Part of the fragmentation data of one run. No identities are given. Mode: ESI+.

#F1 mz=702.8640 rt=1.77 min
59.072 : 6, 158.964 : 18, 181.138 : 7, 199.047 : 5, 226.951 : 100, 271.043 : 7, 332.877 : 6, 333.748 : 17, 333.787 : 7, 362.928 : 16, 363.062 : 6, 421.080 : 11, 594.672 : 7, 605.207 : 7

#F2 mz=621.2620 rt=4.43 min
82.923 : 5, 160.009 : 5, 208.231 : 5, 333.652 : 20, 367.097 : 6, 379.167 : 13, 420.902 : 7, 459.160 : 8, 547.395 : 5, 589.233 : 14, 621.262 : 100

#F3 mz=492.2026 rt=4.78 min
58.066 : 100, 168.163 : 3, 279.103 : 6, 306.884 : 4, 447.142 : 10, 492.204 : 32

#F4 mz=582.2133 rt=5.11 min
82.931 : 5, 160.162 : 5, 171.158 : 5, 197.981 : 6, 270.977 : 5, 333.665 : 13, 333.708 : 14, 420.977 : 9, 467.058 : 5, 582.212 : 100

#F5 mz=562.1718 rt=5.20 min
333.718 : 4, 333.767 : 3, 474.151 : 2, 488.130 : 2, 502.147 : 5, 503.157 : 12, 518.181 : 100, 532.195 : 2, 562.168 : 51

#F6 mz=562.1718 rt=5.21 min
333.694 : 3, 333.739 : 5, 488.134 : 3, 502.145 : 4, 503.159 : 11, 518.181 : 100, 532.192 : 6, 562.167 : 58

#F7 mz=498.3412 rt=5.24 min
100.053 : 37, 100.078 : 18, 117.105 : 4, 227.142 : 3, 244.166 : 20, 254.150 : 3, 254.223 : 11, 255.207 : 9, 300.228 : 6, 353.292 : 6, 381.288 : 17, 399.298 : 98, 480.330 : 6, 498.340 : 100

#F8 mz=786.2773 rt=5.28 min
55.933 : 5, 82.919 : 7, 271.030 : 10, 333.748 : 30, 333.812 : 8, 421.047 : 12, 593.653 : 7, 596.869 : 9, 637.137 : 8, 726.253 : 78, 746.259 : 14, 756.264 : 57, 786.274 : 100

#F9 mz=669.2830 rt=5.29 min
58.066 : 25, 94.942 : 5, 95.039 : 6, 109.886 : 6, 159.082 : 7, 191.100 : 5, 246.781 : 6, 276.897 : 6, 489.506 : 6, 606.209 : 7, 627.717 : 6, 639.192 : 7, 651.269 : 21, 669.282 : 100

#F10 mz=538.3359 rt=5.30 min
227.140 : 11, 244.165 : 11, 284.136 : 10, 333.740 : 22, 333.781 : 9, 333.799 : 10, 365.192 : 17, 383.204 : 20, 399.297 : 19, 411.199 : 21, 439.267 : 14, 510.339 : 13, 520.319 : 10, 538.334 : 100

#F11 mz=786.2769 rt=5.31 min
66.277 : 4, 74.461 : 4, 86.645 : 5, 181.321 : 6, 726.255 : 49, 756.264 : 43, 786.277 : 100

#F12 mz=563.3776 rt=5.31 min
82.930 : 9, 87.054 : 6, 177.089 : 91, 193.120 : 14, 207.099 : 100, 223.130 : 42, 253.141 : 60, 283.151 : 19, 329.192 : 13, 333.716 : 15, 333.759 : 15, 333.841 : 5, 369.224 : 7, 524.140 : 7

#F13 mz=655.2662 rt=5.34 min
51.053 : 4, 70.961 : 5, 230.968 : 6, 368.150 : 9, 402.148 : 7, 524.452 : 6, 590.277 : 6, 594.217 : 12, 637.247 : 30, 655.265 : 100

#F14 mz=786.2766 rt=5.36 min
67.099 : 6, 80.004 : 7, 82.866 : 6, 229.883 : 8, 333.173 : 8, 726.260 : 49, 756.269 : 44, 786.277 : 100

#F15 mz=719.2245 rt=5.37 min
57.012 : 3, 138.123 : 4, 467.162 : 5, 481.137 : 5, 496.167 : 10, 511.187 : 100, 511.262 : 6, 719.224 : 48

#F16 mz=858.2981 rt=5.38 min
270.933 : 6, 278.836 : 6, 333.668 : 11, 352.117 : 10, 521.171 : 9, 532.194 : 23, 544.198 : 100, 546.176 : 20, 560.193 : 29, 561.200 : 15, 609.534 : 5, 670.408 : 6, 828.285 : 6, 858.296 : 38

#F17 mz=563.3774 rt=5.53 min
131.107 : 6, 177.089 : 100, 181.078 : 5, 193.120 : 11, 207.099 : 95, 223.130 : 44, 253.141 : 73, 283.151 : 24, 299.182 : 7, 329.194 : 16, 333.679 : 10, 333.719 : 15, 357.271 : 5, 420.990 : 5

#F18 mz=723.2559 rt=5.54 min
137.060 : 6, 270.989 : 6, 333.699 : 7, 333.738 : 20, 352.117 : 9, 420.974 : 10, 446.526 : 6, 513.203 : 59, 541.194 : 27, 542.209 : 7, 587.572 : 7, 677.250 : 17, 695.258 : 24, 723.251 : 100

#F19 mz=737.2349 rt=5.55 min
65.094 : 5, 66.896 : 5, 71.909 : 5, 84.086 : 5, 242.979 : 5, 333.690 : 11, 333.731 : 16, 529.199 : 16, 589.221 : 6, 704.395 : 7, 737.235 : 100

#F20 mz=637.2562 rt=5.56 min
72.069 : 3, 82.911 : 3, 174.091 : 4, 202.087 : 7, 333.685 : 6, 333.729 : 11, 358.975 : 3, 395.162 : 8, 414.134 : 7, 429.160 : 9, 547.617 : 5, 589.234 : 22, 637.255 : 100

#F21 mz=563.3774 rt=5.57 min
177.088 : 93, 193.120 : 14, 207.099 : 100, 223.130 : 49, 253.116 : 6, 253.141 : 84, 271.014 : 4, 283.150 : 21, 329.194 : 13, 333.670 : 6, 333.707 : 16, 369.225 : 9, 420.960 : 5, 541.379 : 5

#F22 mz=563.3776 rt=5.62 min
59.050 : 3, 128.048 : 4, 177.088 : 100, 193.119 : 9, 207.099 : 93, 223.130 : 55, 253.141 : 61, 283.151 : 28, 286.337 : 4, 329.194 : 15, 347.356 : 4, 438.839 : 4

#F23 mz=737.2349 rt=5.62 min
52.008 : 4, 58.887 : 5, 65.018 : 5, 108.098 : 6, 151.092 : 6, 270.995 : 7, 333.680 : 10, 333.717 : 21, 502.153 : 7, 529.195 : 10, 534.510 : 6, 737.234 : 100

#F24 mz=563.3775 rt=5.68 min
94.924 : 4, 129.000 : 5, 177.088 : 100, 193.119 : 9, 207.099 : 83, 223.130 : 51, 253.141 : 61, 266.300 : 4, 283.151 : 27, 320.728 : 4, 329.194 : 14, 339.265 : 4, 362.311 : 4, 369.227 : 4

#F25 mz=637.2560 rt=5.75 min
51.957 : 4, 82.927 : 6, 95.956 : 5, 279.038 : 6, 333.678 : 11, 333.720 : 19, 395.158 : 11, 410.184 : 15, 637.257 : 100

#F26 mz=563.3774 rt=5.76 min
106.142 : 5, 177.088 : 100, 193.120 : 15, 207.099 : 96, 223.130 : 55, 253.141 : 64, 271.004 : 6, 283.151 : 26, 329.192 : 15, 333.711 : 16, 333.785 : 4, 369.227 : 5, 427.323 : 4, 459.408 : 5

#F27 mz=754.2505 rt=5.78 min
76.004 : 5, 111.863 : 5, 127.087 : 6, 212.934 : 5, 365.088 : 6, 530.179 : 12, 546.211 : 49, 552.628 : 7, 567.726 : 7, 696.205 : 6, 754.249 : 100

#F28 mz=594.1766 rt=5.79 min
55.059 : 4, 71.910 : 5, 124.100 : 5, 324.379 : 5, 333.680 : 10, 333.720 : 12, 420.919 : 6, 420.970 : 6, 550.182 : 7, 594.174 : 100

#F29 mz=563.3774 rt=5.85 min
177.089 : 100, 185.077 : 5, 193.120 : 9, 207.099 : 95, 223.131 : 43, 224.981 : 4, 253.141 : 61, 283.151 : 23, 299.183 : 6, 329.195 : 18, 357.722 : 5, 369.226 : 5, 407.043 : 5, 468.325 : 5

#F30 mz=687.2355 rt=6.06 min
52.957 : 8, 82.931 : 7, 265.813 : 7, 330.721 : 7, 333.749 : 14, 333.789 : 20, 469.186 : 8, 507.155 : 13, 514.257 : 8, 522.182 : 20, 643.209 : 15, 656.219 : 19, 658.233 : 59, 687.234 : 100

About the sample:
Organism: Berberis aquifolium
Instrument: Orbitrap Fusion
Study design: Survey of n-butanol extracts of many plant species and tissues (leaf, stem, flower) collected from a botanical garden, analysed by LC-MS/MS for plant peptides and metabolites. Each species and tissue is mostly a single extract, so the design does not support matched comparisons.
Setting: botanical garden, adult live plants
Material: stem
Dataset: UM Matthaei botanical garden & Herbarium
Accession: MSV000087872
